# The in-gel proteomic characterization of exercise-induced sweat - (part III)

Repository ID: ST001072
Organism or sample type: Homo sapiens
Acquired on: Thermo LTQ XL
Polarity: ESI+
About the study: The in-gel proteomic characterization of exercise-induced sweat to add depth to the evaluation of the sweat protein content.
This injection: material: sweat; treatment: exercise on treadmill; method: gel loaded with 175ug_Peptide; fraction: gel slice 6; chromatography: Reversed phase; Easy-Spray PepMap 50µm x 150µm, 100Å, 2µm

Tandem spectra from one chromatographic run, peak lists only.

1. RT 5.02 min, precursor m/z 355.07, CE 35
217.30:1 260.91:2 267.07:100 269.05:2 284.87:12 299.09:2 310.85:2 318.73:1 334.96:2 336.34:2 336.97:36 337.88:2 339.09:4 354.90:6

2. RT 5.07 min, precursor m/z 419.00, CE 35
282.87:3 304.95:2 325.03:2 329.09:2 330.08:2 346.90:1 348.23:1 372.93:3 375.02:4 377.30:2 382.92:3 390.90:3 398.88:1 400.85:100 401.99:2 403.01:11 418.81:6

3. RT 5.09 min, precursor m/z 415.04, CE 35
295.20:2 300.82:3 320.96:6 327.02:86 344.69:10 360.85:2 368.96:2 370.83:8 371.75:2 373.94:3 378.95:6 387.00:3 389.81:2 395.02:7 396.82:100 397.83:7 399.02:5 414.69:13

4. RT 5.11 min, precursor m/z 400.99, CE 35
304.94:2 306.94:7 328.75:1 342.78:2 354.66:2 356.19:2 357.07:2 363.13:1 364.80:3 373.01:2 381.05:5 382.31:17 382.91:75 383.84:7 384.96:100 386.02:19 386.97:2 401.05:9

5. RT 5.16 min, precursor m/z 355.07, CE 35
240.88:1 261.09:2 267.07:100 284.26:1 284.98:13 310.95:1 311.93:1 319.00:1 327.95:1 328.77:1 335.00:2 336.89:42 338.06:2 339.05:5 354.90:4

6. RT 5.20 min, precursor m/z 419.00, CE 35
305.01:1 309.02:1 324.84:5 330.45:3 347.03:2 374.91:2 382.90:5 384.02:1 386.95:2 390.47:1 391.15:1 400.87:100 401.84:8 402.98:12 418.82:10

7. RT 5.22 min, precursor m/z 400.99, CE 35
296.96:1 304.95:1 306.87:5 329.08:1 342.88:2 355.12:2 356.60:6 357.72:2 359.91:3 362.87:2 364.68:6 380.74:5 382.81:100 384.02:13 385.06:98 386.10:28 387.04:1 400.67:11

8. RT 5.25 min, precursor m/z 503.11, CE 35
281.12:26 374.97:3 388.87:3 406.93:5 408.82:5 414.99:5 417.30:6 456.77:5 458.94:10 466.71:11 467.70:3 474.93:3 476.56:3 482.98:8 484.78:100 485.85:15 501.35:3 502.95:11

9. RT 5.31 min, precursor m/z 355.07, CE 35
207.12:1 260.90:1 267.06:100 284.35:2 285.02:11 295.11:1 297.01:2 310.92:2 313.65:2 317.06:1 318.96:2 326.87:2 334.91:2 336.80:46 337.66:6 338.95:5 354.94:5

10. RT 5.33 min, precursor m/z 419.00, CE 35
299.21:1 323.19:1 324.98:4 328.36:1 329.94:3 330.94:2 332.81:1 338.88:1 358.93:1 360.81:2 374.90:5 382.68:4 390.89:2 398.84:2 400.87:100 401.79:4 403.06:15 418.96:5

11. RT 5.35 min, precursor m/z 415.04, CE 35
300.86:2 320.94:3 326.98:100 343.98:4 344.83:8 351.91:3 357.18:3 368.78:2 370.98:7 373.96:3 376.85:3 378.90:9 394.65:5 395.25:3 396.35:23 397.00:87 397.90:5 414.74:9

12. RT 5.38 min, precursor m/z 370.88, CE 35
243.25:2 276.81:6 282.11:4 298.96:3 309.06:1 325.08:4 326.86:5 328.99:2 329.94:5 332.89:1 334.82:6 342.89:2 350.79:4 352.35:40 352.97:100 353.84:4 355.07:7 370.70:14

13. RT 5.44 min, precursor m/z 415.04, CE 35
320.94:5 326.96:95 344.53:3 356.97:4 370.22:5 371.01:3 371.74:2 373.65:3 378.88:8 379.88:2 387.17:6 387.99:3 394.79:4 396.32:11 396.92:100 397.96:9 399.14:3 414.82:17

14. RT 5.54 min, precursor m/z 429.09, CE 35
292.86:3 304.98:2 335.07:4 341.03:67 348.82:2 356.85:3 358.39:7 374.83:12 384.83:8 387.92:4 390.81:3 392.74:6 401.05:2 403.01:2 409.03:6 410.83:100 411.85:15 428.76:15

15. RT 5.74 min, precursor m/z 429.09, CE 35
297.22:3 315.00:3 334.91:2 341.02:82 352.87:5 358.28:7 358.98:4 367.01:4 375.00:12 382.98:5 384.95:5 390.72:3 392.86:15 393.89:4 400.99:4 408.94:4 410.85:100 412.00:10

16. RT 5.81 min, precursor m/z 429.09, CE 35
334.98:5 341.12:93 356.39:3 358.53:9 368.58:3 374.83:16 383.14:2 384.91:9 385.97:4 388.68:3 392.87:9 394.06:3 400.92:2 409.45:6 410.78:100 411.81:20 413.05:3 428.80:14

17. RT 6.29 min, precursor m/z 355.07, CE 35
260.71:1 267.03:100 269.04:1 284.96:11 311.10:2 313.75:2 319.01:1 319.88:1 334.84:2 336.82:37 337.83:4 339.07:2 355.11:1

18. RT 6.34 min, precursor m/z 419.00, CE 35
312.87:1 324.76:1 328.01:2 328.73:2 329.97:2 331.09:2 344.94:1 348.67:2 372.71:1 374.84:2 377.37:3 380.91:2 382.78:3 398.95:3 400.91:100 401.98:5 403.10:7 418.86:10

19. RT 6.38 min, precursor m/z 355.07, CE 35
266.99:100 269.09:2 284.39:2 285.04:12 295.05:2 296.87:1 298.87:1 310.89:4 318.96:2 327.83:2 336.82:45 337.92:4 339.08:4 354.89:5

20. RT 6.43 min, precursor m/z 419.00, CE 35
324.95:1 328.07:2 329.00:1 330.06:2 356.78:1 372.89:1 374.92:3 376.09:3 376.73:1 377.67:1 381.01:2 382.94:3 390.57:1 398.73:3 400.92:100 401.85:6 403.08:10 418.97:4

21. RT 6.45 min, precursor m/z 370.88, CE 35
231.07:2 276.84:2 282.19:5 283.13:3 327.05:7 333.03:3 334.03:2 334.98:8 342.16:2 343.03:3 350.90:3 352.11:19 352.83:100 353.71:4 354.43:2 355.07:9 369.04:2 370.99:7

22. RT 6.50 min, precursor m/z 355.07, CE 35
260.98:2 267.00:100 268.95:1 284.90:11 308.89:1 311.06:2 319.04:2 326.74:2 336.88:45 337.94:4 339.16:4 354.92:4

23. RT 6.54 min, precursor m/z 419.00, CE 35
325.02:4 328.93:2 329.85:3 331.01:1 372.99:2 375.15:5 375.99:2 376.83:1 377.98:2 383.00:3 390.83:1 398.90:3 400.90:100 401.94:3 403.07:8 416.27:1 417.22:1 418.83:9

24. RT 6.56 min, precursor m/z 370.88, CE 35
276.97:3 281.94:3 282.91:2 306.32:2 310.74:3 313.09:3 325.00:3 326.91:4 329.73:2 334.86:8 342.78:3 350.66:2 352.08:19 352.91:100 353.81:5 355.09:11 366.87:2 370.94:7

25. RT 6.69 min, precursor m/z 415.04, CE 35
288.58:2 327.04:100 329.21:1 343.29:2 344.64:10 352.39:1 355.01:1 369.11:3 370.75:9 372.16:3 376.76:2 378.91:4 384.72:1 394.98:2 396.78:49 397.76:7 399.19:3 414.95:10

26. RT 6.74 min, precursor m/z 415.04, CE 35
318.76:2 325.09:1 327.06:100 344.52:7 353.88:1 355.74:1 365.98:1 370.81:3 371.87:1 372.92:2 374.10:3 378.87:3 384.90:1 396.29:6 396.92:40 397.94:3 398.94:7 414.96:7

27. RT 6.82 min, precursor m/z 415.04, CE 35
302.16:2 306.31:1 327.01:100 330.64:1 335.52:1 344.61:11 369.06:1 376.79:1 378.61:2 379.26:2 379.93:2 383.17:1 396.36:6 397.00:33 397.97:3 399.00:6 414.88:2

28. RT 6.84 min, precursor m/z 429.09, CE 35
341.12:100 358.51:10 359.94:2 385.12:2 390.94:2 392.79:2 408.97:1 410.82:24 411.67:2 428.73:3

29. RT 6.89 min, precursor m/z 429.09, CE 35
206.97:1 269.14:2 318.88:2 325.14:1 332.07:1 341.07:100 352.35:2 357.24:1 358.38:6 359.04:2 384.98:1 387.91:2 393.14:2 409.40:2 410.86:28 411.92:2 413.10:2 429.00:2

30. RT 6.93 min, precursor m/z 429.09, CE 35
149.20:1 280.48:1 318.43:2 336.98:2 341.12:100 358.58:7 384.98:2 390.78:2 392.38:2 393.04:3 393.98:2 410.75:15 411.46:2 412.08:2

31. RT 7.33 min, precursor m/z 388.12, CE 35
165.01:4 203.13:34 207.99:100 226.05:84 244.33:12 272.95:4 286.16:5 304.00:4 310.20:4 314.15:4 331.14:5 343.89:7 346.95:5 358.10:5 359.45:6 369.97:52 370.87:8 388.23:10

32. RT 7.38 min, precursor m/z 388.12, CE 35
185.09:9 202.99:33 208.01:100 225.97:59 226.86:3 243.99:4 286.22:3 297.92:4 315.18:2 324.89:2 328.21:8 329.13:2 343.70:10 358.18:6 369.13:5 370.04:28 370.77:6 388.30:3

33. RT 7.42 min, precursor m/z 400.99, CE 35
174.02:1 296.41:2 305.00:1 315.04:2 315.65:1 329.13:1 339.28:2 364.96:1 366.33:2 372.88:2 381.01:1 382.31:6 382.97:13 384.29:10 385.00:100 385.97:31 400.93:1

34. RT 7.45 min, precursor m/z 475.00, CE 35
292.38:8 345.35:18 369.12:9 389.79:13 394.84:8 412.84:11 416.29:16 431.05:23 438.77:9 440.58:8 442.85:25 446.13:23 450.02:8 454.97:22 456.30:41 457.13:100 458.87:22 474.75:13

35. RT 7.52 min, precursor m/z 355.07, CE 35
244.20:1 260.99:4 266.92:100 268.95:1 284.92:13 311.11:2 336.86:17 337.82:3 339.08:5 354.82:1

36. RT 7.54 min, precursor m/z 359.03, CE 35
159.07:2 222.95:3 247.22:2 264.99:11 268.03:5 268.97:8 269.96:6 271.04:3 286.99:2 300.19:3 312.94:2 315.09:5 327.02:3 329.09:2 341.00:100 342.23:4 344.49:2 358.63:7

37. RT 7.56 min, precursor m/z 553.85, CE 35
158.96:11 418.04:37 419.08:20 424.18:16 439.87:38 441.02:55 459.97:35 460.91:44 493.27:15 509.85:19 510.91:34 519.43:21 522.90:26 533.94:16 536.08:76 536.82:100 537.77:40 553.87:12

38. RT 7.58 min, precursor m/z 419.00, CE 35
283.02:3 304.95:11 324.91:19 325.79:2 328.99:4 330.02:4 331.07:4 342.96:3 371.90:2 374.06:2 374.89:6 377.47:3 387.13:2 390.72:2 400.94:100 401.99:5 403.12:26 419.08:2

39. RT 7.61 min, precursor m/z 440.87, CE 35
158.88:88 226.15:6 303.82:5 305.12:10 326.06:11 326.97:14 346.04:11 347.07:26 396.25:7 397.05:11 399.13:7 400.03:12 408.96:6 410.99:9 421.90:92 422.93:100 423.99:30 440.68:14

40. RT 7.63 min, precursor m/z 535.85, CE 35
316.70:3 399.09:4 420.96:21 421.86:100 439.11:13 439.89:32 441.21:9 442.00:6 443.06:3 464.09:6 489.92:5 491.08:3 491.93:5 516.93:18 517.91:35 518.90:21 519.97:18 520.97:3

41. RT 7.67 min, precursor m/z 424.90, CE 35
158.95:100 288.93:3 295.96:2 310.15:3 310.87:8 327.22:2 330.93:30 354.33:2 365.40:2 380.02:3 381.14:5 383.33:2 383.95:3 405.27:7 406.37:37 407.05:24 407.98:4 424.79:4

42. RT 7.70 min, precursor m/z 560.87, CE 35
159.08:9 368.04:8 380.97:8 423.16:11 423.95:8 425.05:40 445.79:19 446.88:29 464.60:17 466.42:41 467.08:32 501.02:10 515.18:11 515.82:10 529.88:9 541.95:63 542.81:100 543.83:10

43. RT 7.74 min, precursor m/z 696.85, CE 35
388.25:1 409.26:2 523.94:1 560.22:10 560.92:100 582.20:8 582.99:12 585.18:1 600.62:5 602.82:13 606.99:2 634.88:1 646.92:2 648.43:1 652.64:4 678.29:14 679.16:7 679.93:3

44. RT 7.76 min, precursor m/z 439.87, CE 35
159.00:100 304.85:10 319.92:5 325.77:8 326.87:24 343.86:6 346.09:19 346.99:16 348.33:5 370.79:5 378.94:8 396.13:7 397.12:16 410.83:12 421.83:90 422.89:88 423.91:42 439.50:11

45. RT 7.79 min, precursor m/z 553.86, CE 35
158.92:54 417.29:12 418.23:18 438.14:12 439.36:46 459.02:54 459.90:22 465.08:10 479.00:11 481.05:10 492.10:19 495.99:16 509.95:18 517.58:18 534.98:61 535.90:100 536.93:22 553.89:18

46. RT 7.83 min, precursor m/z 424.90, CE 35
158.94:100 236.50:2 271.98:2 288.89:3 309.91:3 311.03:5 330.74:21 348.60:3 352.42:6 361.90:4 364.90:3 380.10:6 380.99:2 389.26:3 404.77:3 406.02:10 406.92:22 408.17:2

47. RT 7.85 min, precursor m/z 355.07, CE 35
260.94:2 266.96:100 272.69:1 284.86:16 336.89:9 338.14:4 339.20:4

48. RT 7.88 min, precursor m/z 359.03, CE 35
244.37:2 264.73:4 265.34:3 266.91:2 269.03:10 270.19:7 271.01:3 284.02:2 287.04:2 288.77:2 314.35:3 315.08:5 327.04:7 340.95:100 342.25:5 344.38:2 356.78:2 358.81:5

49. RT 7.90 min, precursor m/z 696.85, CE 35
405.92:2 495.28:1 560.83:100 573.15:1 581.56:2 582.85:15 594.39:1 600.71:2 603.04:3 623.13:1 653.35:3 664.79:2 666.61:1 677.38:1 678.52:7 679.52:9

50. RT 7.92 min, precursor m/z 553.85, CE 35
158.87:39 255.03:6 267.23:8 364.07:11 416.91:21 419.72:6 433.47:6 438.99:42 439.80:14 452.55:7 458.86:24 459.60:8 464.89:7 514.95:7 533.17:10 535.01:44 535.84:100 537.02:12

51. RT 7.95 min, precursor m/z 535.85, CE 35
276.07:2 399.03:3 421.84:100 436.07:3 439.19:10 439.79:29 441.00:7 441.79:5 488.59:2 490.95:3 491.90:4 494.02:3 516.78:10 517.87:25 519.15:16 520.00:6 521.14:3 535.82:5

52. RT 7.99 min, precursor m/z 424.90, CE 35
158.96:100 270.09:2 288.92:2 309.98:2 310.98:2 326.59:2 328.73:3 330.89:9 345.13:3 378.16:2 380.30:3 381.17:2 383.30:3 393.98:2 406.12:11 406.94:23 408.18:7 425.06:2

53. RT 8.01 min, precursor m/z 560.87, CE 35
158.92:13 424.37:57 425.12:36 443.98:8 446.51:21 447.13:26 449.14:7 466.86:71 483.42:10 484.63:13 485.57:8 500.35:8 522.79:14 541.90:77 542.88:100 543.67:28 552.95:7 560.64:18

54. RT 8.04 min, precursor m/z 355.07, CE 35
261.06:3 266.97:100 284.86:14 309.26:1 326.83:1 336.21:1 336.93:7 337.82:1 339.16:6

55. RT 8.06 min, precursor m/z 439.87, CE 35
159.01:100 254.61:12 303.99:5 304.99:10 327.00:24 343.46:3 346.03:5 346.93:12 355.05:9 387.08:5 396.42:7 397.10:8 399.85:4 421.27:7 421.91:74 422.90:57 423.85:37 440.05:5

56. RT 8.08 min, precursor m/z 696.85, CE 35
547.59:1 560.88:100 565.80:1 581.97:5 582.84:8 603.09:4 608.69:1 624.91:2 639.10:1 678.59:15 679.60:5 687.25:2 696.77:2

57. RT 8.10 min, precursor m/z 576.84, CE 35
382.12:12 439.40:10 440.61:25 444.22:11 461.21:14 462.19:19 462.88:22 480.91:11 482.33:24 483.05:33 488.08:10 502.01:10 504.42:10 513.90:9 532.81:17 558.14:69 559.09:100 559.84:19

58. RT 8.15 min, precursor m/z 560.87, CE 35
159.03:15 359.97:9 424.68:66 445.96:29 447.04:24 465.00:8 466.12:14 467.08:67 475.10:7 484.71:11 513.51:11 516.76:16 533.06:8 540.63:10 541.89:43 542.93:100 546.66:8 560.61:25

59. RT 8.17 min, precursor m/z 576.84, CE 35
305.08:10 440.10:15 461.95:42 462.94:50 465.42:9 480.18:19 482.08:54 483.01:22 500.86:10 504.20:11 504.98:15 525.15:9 533.01:16 540.84:18 544.82:11 557.96:33 559.06:100 560.33:18

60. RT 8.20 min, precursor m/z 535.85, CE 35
327.33:2 398.63:3 399.33:5 400.14:4 421.06:13 421.86:100 439.16:16 439.84:31 440.87:3 441.97:6 464.13:2 491.82:3 516.10:3 517.12:10 517.92:20 518.96:18 520.02:4 521.03:5

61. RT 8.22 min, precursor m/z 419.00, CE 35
152.85:1 283.16:5 304.93:8 309.27:1 310.92:1 324.92:29 327.86:2 329.03:3 329.90:6 330.82:3 353.10:2 358.04:2 374.11:2 375.10:3 389.00:2 401.01:100 402.03:6 403.02:26

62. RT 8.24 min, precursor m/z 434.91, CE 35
158.85:12 276.22:10 290.25:9 297.31:13 298.91:20 321.03:19 334.08:8 340.32:26 341.10:67 354.82:8 358.85:11 371.99:7 373.13:8 378.92:7 390.01:9 416.30:71 417.01:100 417.81:22

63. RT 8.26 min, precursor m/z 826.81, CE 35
599.92:6 639.11:4 680.81:5 688.80:8 689.75:32 690.85:100 698.18:6 703.25:4 708.01:15 708.73:8 711.65:28 712.87:14 730.70:9 731.62:9 732.79:12 755.33:4 799.62:5 808.77:18

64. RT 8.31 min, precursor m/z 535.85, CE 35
328.25:1 343.49:1 366.32:1 399.12:7 400.02:2 421.75:100 439.70:38 441.02:3 491.97:1 494.13:1 503.99:2 515.82:3 517.16:9 517.87:11 518.97:12 519.87:4 520.95:3 535.70:2

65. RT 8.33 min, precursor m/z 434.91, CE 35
136.94:4 210.90:5 298.80:5 320.79:10 340.73:75 348.44:5 351.27:4 358.67:5 373.06:4 389.01:5 391.06:16 392.30:4 404.31:6 407.43:4 415.77:29 416.96:100 418.00:4 434.83:11

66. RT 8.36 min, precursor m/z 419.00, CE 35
231.19:1 304.96:7 322.73:1 324.95:17 328.04:3 328.80:3 329.87:1 330.92:4 341.99:1 342.88:1 370.20:2 373.65:2 389.46:1 401.06:100 402.04:7 403.05:16

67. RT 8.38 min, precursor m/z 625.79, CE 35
343.13:10 467.99:15 488.91:28 490.04:11 507.90:18 510.95:64 511.92:48 528.95:20 529.91:19 530.87:33 531.81:39 537.18:21 581.57:22 583.48:14 606.91:100 607.95:61 608.86:17 625.96:18

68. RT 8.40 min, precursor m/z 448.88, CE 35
158.91:21 237.10:9 250.01:9 280.93:63 312.92:30 333.82:16 334.84:45 352.79:10 354.00:18 355.01:56 377.00:21 389.29:18 404.57:26 416.83:13 430.05:40 431.00:100 431.93:25 448.87:15

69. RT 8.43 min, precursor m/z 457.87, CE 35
158.92:78 320.88:19 321.97:19 343.93:17 361.79:40 363.28:43 364.03:28 365.92:11 398.90:13 411.97:12 414.12:18 427.94:13 430.39:13 439.09:42 439.85:100 440.81:25 442.90:27 457.80:17

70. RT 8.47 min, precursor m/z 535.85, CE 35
398.90:3 415.00:1 421.21:12 421.92:100 439.22:7 439.90:31 440.97:4 441.85:4 491.04:3 491.82:2 506.48:1 515.77:2 516.95:8 517.95:21 519.05:13 520.22:10 521.02:4 535.74:2

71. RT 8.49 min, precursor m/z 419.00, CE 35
304.29:4 304.92:12 324.90:27 328.80:5 329.84:7 334.31:3 346.13:3 347.80:3 357.11:3 361.13:4 373.88:3 374.92:8 388.96:6 400.37:21 400.99:100 402.08:6 403.08:35 418.78:9

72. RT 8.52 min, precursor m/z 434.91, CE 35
159.10:6 297.92:14 298.92:10 320.03:9 320.79:9 337.98:7 340.22:21 340.90:88 346.26:7 358.69:14 373.92:7 388.03:6 390.03:9 414.86:8 415.90:50 417.03:100 418.01:15 434.54:20

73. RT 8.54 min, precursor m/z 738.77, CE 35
320.91:9 336.25:9 465.99:8 489.02:14 601.91:28 602.75:48 607.22:8 623.94:41 624.91:100 626.71:14 642.02:9 644.82:45 680.82:16 703.99:13 719.94:19 720.61:50 721.29:27 722.07:8

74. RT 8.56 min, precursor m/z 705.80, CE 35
393.26:12 499.22:14 569.87:12 570.96:86 591.76:64 592.87:92 610.01:20 613.01:100 630.25:11 641.72:11 653.07:38 661.75:21 664.40:20 678.47:23 687.18:11 688.13:61 688.94:74 689.65:35
